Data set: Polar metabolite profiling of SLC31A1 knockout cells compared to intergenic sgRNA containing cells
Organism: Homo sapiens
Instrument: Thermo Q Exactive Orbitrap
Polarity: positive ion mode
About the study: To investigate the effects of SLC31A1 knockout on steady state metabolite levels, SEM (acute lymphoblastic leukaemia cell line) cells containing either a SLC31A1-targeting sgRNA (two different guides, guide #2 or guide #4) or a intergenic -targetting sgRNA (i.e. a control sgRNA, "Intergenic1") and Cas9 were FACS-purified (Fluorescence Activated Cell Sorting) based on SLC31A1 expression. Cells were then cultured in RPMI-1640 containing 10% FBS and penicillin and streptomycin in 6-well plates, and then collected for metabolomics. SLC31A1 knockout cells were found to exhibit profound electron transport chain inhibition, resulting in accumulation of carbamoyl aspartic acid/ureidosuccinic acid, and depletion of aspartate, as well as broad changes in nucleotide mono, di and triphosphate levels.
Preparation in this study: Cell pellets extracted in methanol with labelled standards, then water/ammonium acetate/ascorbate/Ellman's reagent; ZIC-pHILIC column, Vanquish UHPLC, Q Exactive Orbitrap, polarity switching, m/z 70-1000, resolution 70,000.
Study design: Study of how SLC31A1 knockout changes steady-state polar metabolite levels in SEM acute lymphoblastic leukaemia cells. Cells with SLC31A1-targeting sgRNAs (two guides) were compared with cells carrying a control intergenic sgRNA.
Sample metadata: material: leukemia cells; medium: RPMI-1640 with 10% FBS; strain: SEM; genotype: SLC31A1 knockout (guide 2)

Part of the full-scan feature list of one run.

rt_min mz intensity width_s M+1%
7.78 170.117 1.2e5 83 -
7.78 115.050 1.2e5 13 -
7.78 121.028 1.2e5 21 -
7.78 218.079 1.0e5 12 -
7.78 789.615 9.8e4 32 -
7.80 312.011 2.2e5 12 -
7.80 377.118 2.2e5 10 -
7.80 285.108 2.1e5 14 -
7.80 226.180 1.5e5 65 -
7.82 191.102 6.5e5 14 -
7.82 201.039 3.8e5 14 -
7.82 155.081 3.5e5 30 -
7.82 294.081 3.2e5 17 -
7.82 299.037 2.6e5 14 -
7.82 189.080 2.2e5 5 -
7.82 201.051 1.9e5 17 -
7.82 212.081 1.6e5 17 -
7.82 243.097 1.5e5 22 -
7.82 137.071 1.3e5 30 -
7.82 338.044 1.3e5 9 -
7.82 225.087 1.1e5 17 -
7.84 124.087 6.9e5 113 -
7.84 261.108 5.6e5 15 -
7.84 268.081 1.5e5 14 -
7.84 235.129 1.5e5 9 -
7.84 315.011 1.4e5 13 -
7.84 264.097 1.2e5 12 -
7.86 233.113 1.1e6 21 -
7.86 228.047 1.5e5 27 -
7.88 145.061 2.5e5 10 -
7.88 156.075 2.4e5 13 -
7.88 277.040 1.8e5 26 -
7.88 257.026 1.7e5 10 -
7.88 231.061 1.6e5 15 -
7.88 226.050 1.2e5 12 -
7.88 301.103 1.1e5 15 -
7.90 160.133 2.7e5 10 -
7.90 278.086 1.9e5 17 -
7.90 162.107 1.5e5 6 -
7.90 449.038 1.4e5 21 -
